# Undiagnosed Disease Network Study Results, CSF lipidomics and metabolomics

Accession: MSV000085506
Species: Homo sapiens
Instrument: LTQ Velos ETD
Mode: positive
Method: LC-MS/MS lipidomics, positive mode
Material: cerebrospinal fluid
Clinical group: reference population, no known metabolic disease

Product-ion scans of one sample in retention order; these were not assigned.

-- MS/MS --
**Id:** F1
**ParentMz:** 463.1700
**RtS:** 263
(275.0088,8)
(351.0403,18)
(407.1032,100)
(463.1662,25)

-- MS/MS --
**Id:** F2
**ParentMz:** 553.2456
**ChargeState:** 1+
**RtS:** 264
(465.1981,18)
(466.2277,15)
(493.3151,2)
(495.1907,100)
(535.3123,5)

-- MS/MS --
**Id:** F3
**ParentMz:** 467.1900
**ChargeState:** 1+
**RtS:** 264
(331.1311,26)
(332.1350,57)
(333.1368,69)
(371.1899,14)
(378.0959,23)
(379.0978,32)
(387.1932,9)
(388.1974,24)
(389.2001,58)
(411.1240,12)
(433.1557,8)
(434.1587,38)
(435.1608,100)
(467.1872,22)

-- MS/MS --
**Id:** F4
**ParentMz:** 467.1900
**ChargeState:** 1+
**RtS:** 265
(332.1525,3)
(378.0802,2)
(387.2300,9)
(388.2154,67)
(389.1988,31)
(409.1602,7)
(410.1341,21)
(411.0991,10)
(433.3951,13)
(434.1832,100)
(435.1194,48)

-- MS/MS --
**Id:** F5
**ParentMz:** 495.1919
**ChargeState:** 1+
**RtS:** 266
(369.2165,13)
(439.1495,100)
(495.1988,29)

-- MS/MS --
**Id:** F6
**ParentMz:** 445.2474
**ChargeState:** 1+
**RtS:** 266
(241.0785,19)
(283.2974,19)
(313.1643,16)
(337.1479,21)
(363.0870,17)
(384.2197,17)
(387.2278,35)
(410.1341,24)
(414.7213,30)
(420.1859,30)
(427.3802,89)
(428.3514,100)
(429.2260,49)
(435.5275,34)

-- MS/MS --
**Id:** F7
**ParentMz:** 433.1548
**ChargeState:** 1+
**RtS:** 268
(147.0638,3)
(321.0266,24)
(347.0775,6)
(377.0772,100)
(387.1421,4)
(388.1781,6)

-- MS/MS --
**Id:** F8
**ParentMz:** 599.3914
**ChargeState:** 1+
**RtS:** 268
(159.1450,4)
(166.1885,4)
(184.1376,61)
(202.0757,3)
(216.1304,49)
(298.1933,100)
(302.1943,22)
(385.2837,24)
(416.2508,4)
(459.2932,6)
(467.3731,24)
(499.3327,59)
(500.3532,3)

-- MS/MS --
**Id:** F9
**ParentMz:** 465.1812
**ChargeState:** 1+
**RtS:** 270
(331.1493,4)
(377.1127,2)
(387.2227,65)
(409.1430,21)
(433.1738,100)
(433.7964,3)

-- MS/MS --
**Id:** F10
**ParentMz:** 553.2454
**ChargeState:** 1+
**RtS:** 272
(105.0415,6)
(128.9205,5)
(133.0861,6)
(162.9334,7)
(169.1572,6)
(185.0674,6)
(297.8131,6)
(344.2773,7)
(369.1843,18)
(409.1794,8)
(439.1300,42)
(495.1916,100)

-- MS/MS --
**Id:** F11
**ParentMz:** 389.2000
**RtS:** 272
(175.0158,3)
(233.0828,3)
(276.0704,3)
(277.0722,4)
(331.1281,2)
(332.1345,32)
(333.1367,100)
(389.1998,30)

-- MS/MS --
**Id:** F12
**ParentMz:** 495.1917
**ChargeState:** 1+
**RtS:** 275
(369.1908,12)
(439.1889,100)
(440.1144,5)
(495.1906,28)
